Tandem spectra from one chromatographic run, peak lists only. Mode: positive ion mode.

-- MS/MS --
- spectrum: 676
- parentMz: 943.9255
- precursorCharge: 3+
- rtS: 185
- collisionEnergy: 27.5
m/z                  интенсивность [%]
199.098              2
221.139              4
239.149              2
243.124              2
257.267              1
283.176              4
287.149              2
309.280              100
310.283              26
311.286              2
327.203              4
331.177              2
337.040              2
371.231              4
375.203              3
459.277              3
511.025              2
689.614              2
885.177              2
2264.701             3

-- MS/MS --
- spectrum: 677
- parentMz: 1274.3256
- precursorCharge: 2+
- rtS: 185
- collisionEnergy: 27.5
m/z                  интенсивность [%]
212.898              2
218.398              3
309.278              21
354.023              3
422.818              3
459.249              83
483.247              4
485.266              20
510.361              7
518.324              100
519.328              9
544.339              28
737.590              4
818.788              4
1013.661             12
1039.675             5
1607.450             4
1663.886             4
2544.712             4

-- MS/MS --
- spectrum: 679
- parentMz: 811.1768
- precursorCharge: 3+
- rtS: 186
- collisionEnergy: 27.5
m/z                  интенсивность [%]
175.097              4
177.113              16
195.123              4
197.326              2
199.097              3
217.704              2
239.149              7
242.378              2
243.124              2
259.733              2
265.253              2
283.176              7
287.147              2
309.279              100
309.315              5
310.283              10
327.203              6
331.177              2
371.229              5
375.203              3
415.198              2
419.227              3
458.672              3
463.253              4
571.127              2
669.995              2
1082.401             3
1467.857             3

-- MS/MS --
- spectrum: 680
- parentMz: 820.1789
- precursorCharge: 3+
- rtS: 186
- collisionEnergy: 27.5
m/z                  интенсивность [%]
169.518              3
175.097              4
177.112              17
221.139              4
239.150              7
283.175              7
309.280              100
310.283              7
1207.358             5
1308.991             5
1442.516             6
1537.891             7
2407.032             6

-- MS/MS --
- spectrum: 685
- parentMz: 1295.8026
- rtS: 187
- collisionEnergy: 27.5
m/z                  интенсивность [%]
91.953               32
104.107              100
105.111              4
107.031              4
133.087              11
309.280              18
411.231              5
456.417              4
459.250              68
460.249              10
476.191              5
496.116              5
518.324              70
519.325              10
572.307              5

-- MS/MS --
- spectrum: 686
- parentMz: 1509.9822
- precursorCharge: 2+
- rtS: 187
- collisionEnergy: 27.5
m/z                  интенсивность [%]
313.274              2
459.250              59
460.253              17
510.357              4
511.360              1
518.324              100
519.327              34
520.331              1
1013.658             9
1014.660             9

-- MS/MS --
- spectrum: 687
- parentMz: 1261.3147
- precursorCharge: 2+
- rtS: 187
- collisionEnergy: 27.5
m/z                  интенсивность [%]
313.274              2
459.250              78
460.253              11
510.359              4
518.324              100
519.327              15
1013.659             9
1014.659             4

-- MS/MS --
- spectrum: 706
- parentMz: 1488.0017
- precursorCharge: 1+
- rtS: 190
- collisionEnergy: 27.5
m/z                  интенсивность [%]
104.107              88
105.111              5
125.001              3
126.903              2
184.074              86
185.078              5
258.113              3
339.869              2
459.254              2
478.331              17
479.336              6
496.267              4
496.341              100
497.344              38
518.323              4
697.299              2
747.256              2

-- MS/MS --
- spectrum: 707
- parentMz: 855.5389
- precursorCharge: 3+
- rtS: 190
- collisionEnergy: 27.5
m/z                  интенсивность [%]
177.113              17
178.114              1
181.086              2
195.123              2
199.096              2
221.138              2
239.149              4
243.124              3
283.176              5
287.149              3
309.251              1
309.280              100
310.283              18
327.202              4
331.175              2
371.229              4
375.204              3
415.257              2
419.231              1
420.231              1
463.256              2
507.284              2
521.399              1
554.895              1
845.597              1
1169.340             2
1487.735             1
2262.152             2

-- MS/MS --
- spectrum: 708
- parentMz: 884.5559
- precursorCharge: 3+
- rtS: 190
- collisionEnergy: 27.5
m/z                  интенсивность [%]
195.123              3
199.096              3
221.138              2
225.113              1
239.149              4
243.123              1
283.176              5
287.150              2
309.251              1
309.280              100
310.283              16
327.203              6
331.176              2
353.306              1
356.176              1
371.230              4
375.202              3
395.794              1
415.252              2
419.230              2
459.277              1
463.257              3
660.602              1
744.014              1
1035.323             1
1135.400             1
1295.079             1
2543.861             2

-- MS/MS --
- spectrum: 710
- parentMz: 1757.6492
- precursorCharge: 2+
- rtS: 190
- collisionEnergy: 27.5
m/z                  интенсивность [%]
269.704              3
420.390              3
459.249              58
460.254              7
506.758              3
518.323              100
519.328              15
622.250              4
751.692              4
931.457              3
1006.120             4
1013.661             18
1014.662             6

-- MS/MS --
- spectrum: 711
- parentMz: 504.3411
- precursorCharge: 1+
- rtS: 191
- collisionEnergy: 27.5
m/z                  интенсивность [%]
56.038               6
56.978               1
69.070               1
70.890               1
71.073               2
71.991               1
81.070               2
83.086               1
86.097               52
91.951               3
93.070               1
95.086               1
125.000              8
138.096              1
163.016              12
178.102              1
181.027              5
184.074              3
265.254              2
309.281              2
399.939              1
415.255              1
445.273              18
504.347              100

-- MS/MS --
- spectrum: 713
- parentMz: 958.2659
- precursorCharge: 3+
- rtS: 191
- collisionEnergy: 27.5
m/z                  интенсивность [%]
198.962              3
209.379              3
250.085              4
307.264              7
309.279              100
310.284              12
313.834              4
470.538              5
667.693              5
954.616              6
1746.718             6

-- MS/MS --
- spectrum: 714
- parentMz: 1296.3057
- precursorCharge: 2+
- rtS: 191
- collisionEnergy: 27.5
m/z                  интенсивность [%]
184.073              5
194.989              4
247.797              5
309.279              23
325.928              5
413.846              6
433.844              6
459.249              59
460.255              12
518.323              100
519.325              32
1013.656             12
1584.094             9

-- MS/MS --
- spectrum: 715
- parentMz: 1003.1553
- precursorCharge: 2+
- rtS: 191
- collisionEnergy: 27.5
m/z                  интенсивность [%]
140.901              6
149.249              7
152.256              6
177.112              20
184.074              21
207.943              10
246.986              8
295.805              9
309.280              100
310.283              17
387.937              9
456.223              10
478.333              14
496.341              20
1136.943             12
1630.887             14

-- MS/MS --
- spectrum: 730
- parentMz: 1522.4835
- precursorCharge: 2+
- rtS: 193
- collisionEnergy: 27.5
m/z                  интенсивность [%]
235.565              7
240.715              7
311.873              9
314.036              9
459.249              65
482.264              9
496.340              11
518.324              100
519.326              14
544.341              23
551.378              11
898.466              11
1023.251             11
2949.894             16

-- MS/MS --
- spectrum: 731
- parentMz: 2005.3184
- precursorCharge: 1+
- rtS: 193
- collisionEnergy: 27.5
m/z                  интенсивность [%]
179.796              21
217.235              25
239.910              22
240.479              24
241.045              22
294.688              29
301.395              27
423.421              30
459.248              66
518.326              100
520.827              31
544.340              32
1398.994             44
1957.914             45
1977.630             45
1988.644             40

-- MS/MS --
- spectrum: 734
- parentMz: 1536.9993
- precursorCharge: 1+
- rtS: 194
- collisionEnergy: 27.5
m/z                  интенсивность [%]
136.220              7
146.982              14
155.117              7
198.088              8
262.173              7
294.926              9
354.403              8
459.249              100
460.254              47
461.250              13
471.015              10
485.266              46
486.267              27
518.323              70
519.326              47
520.329              10
544.337              32
545.341              35
598.220              8
635.282              9
1163.068             9
1347.081             9

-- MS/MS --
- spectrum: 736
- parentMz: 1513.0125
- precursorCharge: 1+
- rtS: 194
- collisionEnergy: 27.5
m/z                  интенсивность [%]
104.107              100
184.074              82
214.232              6
282.167              6
459.249              8
478.330              10
496.341              72
504.349              8
518.320              12
522.358              40
639.358              6
826.325              6

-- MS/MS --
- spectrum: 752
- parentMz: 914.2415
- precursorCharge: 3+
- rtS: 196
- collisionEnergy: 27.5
m/z                  интенсивность [%]
190.347              3
221.139              5
239.148              4
283.175              4
307.265              4
309.280              100
309.315              6
310.282              9
327.203              6
340.645              4
416.525              4
579.435              4
579.982              4
600.997              4
985.785              4
1543.317             5
2309.477             6

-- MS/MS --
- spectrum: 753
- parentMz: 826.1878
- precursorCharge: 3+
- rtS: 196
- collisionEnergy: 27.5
m/z                  интенсивность [%]
175.097              5
177.113              17
181.086              2
195.123              4
199.097              3
205.672              2
221.139              3
239.149              5
243.124              3
247.242              2
275.902              2
283.175              7
287.149              4
307.264              6
309.280              100
310.283              17
327.204              4
331.174              4
371.229              5
375.202              6
419.226              3
453.968              2
457.612              2
463.256              2
523.134              2
551.314              3
1759.429             3
2257.055             3

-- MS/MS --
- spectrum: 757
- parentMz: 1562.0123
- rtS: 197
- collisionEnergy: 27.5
m/z                  интенсивность [%]
145.907              2
146.982              7
154.370              3
198.091              3
211.452              3
247.435              3
459.250              40
460.255              15
484.267              4
485.266              100
486.269              31
513.887              4
518.324              32
519.328              9
544.339              70
545.345              30
663.642              4
710.052              4
1222.720             5
1392.367             5
1469.035             5

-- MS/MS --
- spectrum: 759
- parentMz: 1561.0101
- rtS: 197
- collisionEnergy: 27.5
m/z                  интенсивность [%]
135.371              3
138.302              3
146.982              5
154.224              3
220.787              3
334.355              4
352.601              4
390.975              4
423.059              4
440.895              4
450.645              3
459.249              50
485.266              100
518.323              51
536.371              5
544.339              89
544.419              7
682.096              4

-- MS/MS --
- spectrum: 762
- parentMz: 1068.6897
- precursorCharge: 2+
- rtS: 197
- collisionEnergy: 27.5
m/z                  интенсивность [%]
146.981              7
154.854              5
177.113              6
177.480              5
184.074              45
187.658              5
309.279              45
352.425              7
417.795              7
459.247              13
485.265              81
486.268              90
487.271              100
488.276              37
496.338              15
497.348              8
518.320              8
529.403              9
544.341              76
545.342              78
546.347              70
547.350              34
572.374              21
573.376              20
757.024              8
1038.165             8
1429.159             9

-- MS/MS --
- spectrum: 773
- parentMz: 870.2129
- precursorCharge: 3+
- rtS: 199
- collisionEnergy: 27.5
m/z                  интенсивность [%]
182.085              2
195.123              2
219.123              2
221.139              6
234.500              2
239.150              3
281.784              2
283.176              7
307.264              5
309.279              100
310.284              14
319.575              3
327.203              6
371.231              5
375.206              3
415.256              4
507.285              3
709.463              4
1034.878             3
1786.255             4
2589.134             4

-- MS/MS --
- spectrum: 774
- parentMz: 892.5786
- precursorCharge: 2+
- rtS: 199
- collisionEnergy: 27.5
m/z                  интенсивность [%]
131.070              7
133.086              80
137.060              7
139.882              2
153.130              3
155.070              5
164.206              3
171.398              2
175.095              4
177.113              22
181.522              3
182.915              3
192.144              3
206.726              3
224.338              3
239.152              6
243.124              6
287.151              4
309.279              100
310.285              4
375.206              3
415.248              4
463.253              5
507.280              5

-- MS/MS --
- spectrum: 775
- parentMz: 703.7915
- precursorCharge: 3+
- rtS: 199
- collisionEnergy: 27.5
m/z                  интенсивность [%]
151.816              1
154.870              1
155.070              1
175.096              5
176.283              1
177.113              16
178.116              1
230.493              1
239.150              3
240.971              2
243.124              2
247.244              2
265.253              3
283.178              3
283.265              2
309.228              2
309.279              100
310.283              9
327.199              4
371.230              2
415.255              3
507.279              3
544.065              3
576.181              2
940.906              2
1250.682             2
1258.014             2
1650.204             3

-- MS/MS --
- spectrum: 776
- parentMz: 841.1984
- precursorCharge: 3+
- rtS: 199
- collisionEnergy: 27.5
m/z                  интенсивность [%]
175.097              6
177.113              17
195.122              4
239.152              6
243.125              5
262.008              4
264.996              3
283.177              5
309.280              100
309.315              6
310.283              27
327.204              4
414.757              4
507.178              4
716.634              5
922.961              5
2219.457             5
2261.892             7

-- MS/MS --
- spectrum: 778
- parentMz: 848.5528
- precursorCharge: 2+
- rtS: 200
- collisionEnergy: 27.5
m/z                  интенсивность [%]
117.092              5
125.060              3
131.070              7
133.086              80
137.059              5
146.555              2
155.070              7
175.097              4
177.113              25
182.728              3
186.162              3
195.123              4
221.139              6
239.149              4
243.121              4
283.178              8
292.879              4
309.280              100
310.284              5
327.204              6
371.231              6
397.283              4
424.258              4
463.254              4
492.354              4
1562.124             5

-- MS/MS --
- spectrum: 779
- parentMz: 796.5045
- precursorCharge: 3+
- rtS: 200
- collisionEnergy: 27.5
m/z                  интенсивность [%]
168.239              3
175.098              6
177.113              19
184.075              5
198.433              3
218.820              4
221.140              3
239.150              6
245.196              4
249.008              4
309.279              100
309.314              6
310.285              10
375.206              5
1246.878             6

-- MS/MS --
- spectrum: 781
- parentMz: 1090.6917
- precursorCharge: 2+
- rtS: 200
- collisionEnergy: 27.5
m/z                  интенсивность [%]
248.219              14
309.280              100
403.384              16
485.263              79
486.271              35
492.310              41
518.318              25
544.343              49

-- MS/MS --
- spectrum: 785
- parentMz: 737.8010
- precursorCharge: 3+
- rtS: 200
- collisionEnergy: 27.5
m/z                  интенсивность [%]
163.757              10
177.113              15
188.758              10
192.386              12
238.043              12
249.804              12
255.743              11
309.279              100
919.749              18
2109.202             20

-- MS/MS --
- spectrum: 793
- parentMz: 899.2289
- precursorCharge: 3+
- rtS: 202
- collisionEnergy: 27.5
m/z                  интенсивность [%]
224.904              10
288.475              11
309.279              100
350.315              14
405.733              11
406.458              14
460.402              15
844.696              14
2077.292             19

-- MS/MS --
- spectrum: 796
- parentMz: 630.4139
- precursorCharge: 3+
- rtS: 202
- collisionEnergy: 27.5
m/z                  интенсивность [%]
133.086              52
139.761              8
143.038              9
150.872              10
162.276              9
167.449              9
177.112              23
193.574              12
213.042              12
221.694              11
264.893              12
283.264              40
309.280              100
362.543              15
445.089              13
518.327              18
544.161              16
1003.582             17
1068.245             20
1134.296             20

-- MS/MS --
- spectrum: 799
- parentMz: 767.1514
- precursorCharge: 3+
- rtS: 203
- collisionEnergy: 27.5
m/z                  интенсивность [%]
177.112              20
180.739              8
309.279              100
310.282              13
321.227              12
651.424              13
710.156              13
884.170              15
1231.601             18
2112.115             17

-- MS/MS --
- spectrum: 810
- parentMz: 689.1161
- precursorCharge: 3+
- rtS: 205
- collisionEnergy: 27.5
m/z                  интенсивность [%]
155.070              3
175.097              3
177.113              14
195.124              2
199.097              1
219.123              3
221.139              4
239.149              3
243.124              3
247.243              1
265.255              3
283.176              5
283.265              3
287.151              2
309.280              100
310.283              18
327.203              6
331.176              1
365.760              1
371.229              3
415.256              3
419.232              1
456.268              1
459.280              3
507.282              2
593.878              2
1022.870             2
1503.194             2

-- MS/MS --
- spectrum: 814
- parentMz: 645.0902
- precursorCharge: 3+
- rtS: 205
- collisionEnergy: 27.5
m/z                  интенсивность [%]
133.086              39
137.060              3
155.070              3
169.025              4
175.097              3
177.112              15
199.095              4
210.258              3
239.148              5
243.325              3
255.274              3
283.176              4
283.264              11
309.280              100
310.283              16
353.211              4
390.998              4
434.322              4

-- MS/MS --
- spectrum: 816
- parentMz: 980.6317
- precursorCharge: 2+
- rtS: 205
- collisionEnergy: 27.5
m/z                  интенсивность [%]
137.060              3
155.070              2
162.883              2
175.097              2
176.013              2
177.113              11
221.139              3
233.216              2
240.058              2
241.038              2
283.176              3
308.127              2
309.251              1
309.280              100
310.284              19
327.203              2
376.915              2
401.791              2
444.583              2
716.736              3
1149.756             3
1942.022             3

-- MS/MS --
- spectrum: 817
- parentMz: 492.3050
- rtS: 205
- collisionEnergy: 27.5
m/z                  интенсивность [%]
86.097               84
91.951               100
146.982              48
346.335              41
403.787              19
433.271              27

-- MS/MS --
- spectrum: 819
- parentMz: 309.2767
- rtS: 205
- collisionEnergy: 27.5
m/z                  интенсивность [%]
91.950               38
91.956               15
195.214              9
201.968              8
309.277              100

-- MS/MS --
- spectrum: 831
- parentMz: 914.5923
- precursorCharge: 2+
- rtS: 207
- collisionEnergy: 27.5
m/z                  интенсивность [%]
131.070              2
133.086              35
134.089              1
137.060              3
155.070              2
175.096              3
177.113              11
199.097              1
221.139              2
239.148              2
243.122              1
283.177              2
283.265              1
287.151              2
291.268              1
309.251              1
309.280              100
310.283              16
327.202              2
331.176              1
353.308              1
371.230              1
375.202              2
415.254              1
419.231              3
463.259              1
507.282              2
921.522              1

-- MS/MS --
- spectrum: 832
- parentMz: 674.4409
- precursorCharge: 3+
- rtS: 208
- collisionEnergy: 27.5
m/z                  интенсивность [%]
149.133              2
155.070              3
175.097              3
177.113              14
184.074              6
195.123              2
199.528              1
221.140              3
239.149              3
243.124              3
265.254              3
283.176              4
283.264              2
287.150              2
309.251              1
309.280              100
310.283              19
327.204              3
331.177              2
341.346              1
371.230              2
415.257              2
463.257              2
547.334              2
603.654              2
614.187              4
1131.932             2

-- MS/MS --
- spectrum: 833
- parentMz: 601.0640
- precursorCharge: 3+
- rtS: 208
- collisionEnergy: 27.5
m/z                  интенсивность [%]
132.818              42
133.086              81
174.471              51
174.572              56
178.652              49
223.206              66
280.159              54
309.280              100
390.820              71
621.932              87
953.124              84
995.226              92

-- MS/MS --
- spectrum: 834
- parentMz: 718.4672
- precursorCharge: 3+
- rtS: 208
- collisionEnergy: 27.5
m/z                  интенсивность [%]
155.070              2
160.727              2
175.097              3
177.113              13
184.074              2
199.719              1
221.139              3
239.148              2
248.491              2
283.176              2
309.228              2
309.279              100
310.283              16
327.202              5
371.230              4
415.252              2
488.185              2
785.435              3
1169.921             2
1198.747             2
1447.253             3
1447.688             2
1549.815             2
1767.037             3

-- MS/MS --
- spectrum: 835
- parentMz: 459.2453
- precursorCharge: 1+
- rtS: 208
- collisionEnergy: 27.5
m/z                  интенсивность [%]
51.027               4
61.990               5
89.060               6
91.951               30
93.899               5
142.094              7
146.982              46
207.998              6
228.803              5
298.048              6
309.383              5
313.275              20
459.249              100

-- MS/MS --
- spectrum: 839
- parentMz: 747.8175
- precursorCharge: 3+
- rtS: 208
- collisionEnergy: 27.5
m/z                  интенсивность [%]
177.112              18
204.451              5
219.053              6
221.139              6
222.300              4
239.148              6
283.178              7
283.265              20
309.280              100
310.283              22
412.287              6
422.067              6
485.270              5
544.342              8
1154.384             6
1618.776             6

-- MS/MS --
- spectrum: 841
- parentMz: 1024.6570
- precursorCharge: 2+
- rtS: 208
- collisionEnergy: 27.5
m/z                  интенсивность [%]
145.292              6
177.112              8
184.074              7
204.672              6
210.745              7
272.121              8
309.280              100
496.344              11
529.408              13
636.587              9
1701.841             12

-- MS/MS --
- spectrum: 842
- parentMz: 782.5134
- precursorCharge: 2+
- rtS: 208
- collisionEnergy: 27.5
m/z                  интенсивность [%]
111.044              5
113.060              4
131.070              10
133.086              100
137.060              6
155.070              8
175.097              3
177.113              32
184.074              6
195.123              4
199.097              5
221.138              4
239.150              7
243.123              5
283.176              11
287.150              6
309.280              90
310.283              4
327.203              7
331.175              5
355.356              3
371.230              5
375.201              4
408.295              2
419.228              4
463.255              5
595.336              4
1517.342             4

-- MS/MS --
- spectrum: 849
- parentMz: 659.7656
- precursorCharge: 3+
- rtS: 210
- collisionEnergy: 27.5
m/z                  интенсивность [%]
137.060              2
141.236              1
143.877              1
157.085              2
175.097              3
177.113              11
201.111              2
221.139              4
239.150              4
243.124              2
265.255              3
283.175              6
283.264              3
287.147              2
309.280              100
310.283              24
327.205              3
331.175              2
371.229              4
618.181              3
619.189              9
1393.005             3

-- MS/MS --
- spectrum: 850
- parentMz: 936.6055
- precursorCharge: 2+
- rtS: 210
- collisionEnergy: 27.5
m/z                  интенсивность [%]
131.070              2
133.086              29
134.090              1
137.060              3
155.071              3
175.096              2
177.113              11
199.097              1
239.149              2
243.123              2
283.176              3
287.152              1
309.251              1
309.280              100
310.283              17
327.202              2
331.176              1
353.303              1
419.230              2
463.259              2
585.007              2
638.080              1

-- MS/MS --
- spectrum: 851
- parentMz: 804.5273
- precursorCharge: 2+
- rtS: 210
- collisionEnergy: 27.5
m/z                  интенсивность [%]
111.044              4
113.060              5
131.070              6
133.086              68
134.089              4
137.060              6
155.071              6
157.086              2
175.097              5
177.113              23
178.115              2
195.123              4
199.097              4
221.139              3
239.151              6
243.125              3
283.176              5
283.264              5
287.150              4
309.280              100
310.283              21
327.203              3
331.176              4
371.228              4
375.204              3
419.230              4
459.279              2
463.257              2

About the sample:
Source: Mus musculus
Mass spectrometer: Thermo Q Exactive Orbitrap
Medium: high-fat diet
Treatment: vehicle
Material: blood plasma
Sample: diet: HFD; chromatography: Reversed phase; Thermo Acclaim C30 (150 x 2.1mm,3um); sample source: Plasma
Title: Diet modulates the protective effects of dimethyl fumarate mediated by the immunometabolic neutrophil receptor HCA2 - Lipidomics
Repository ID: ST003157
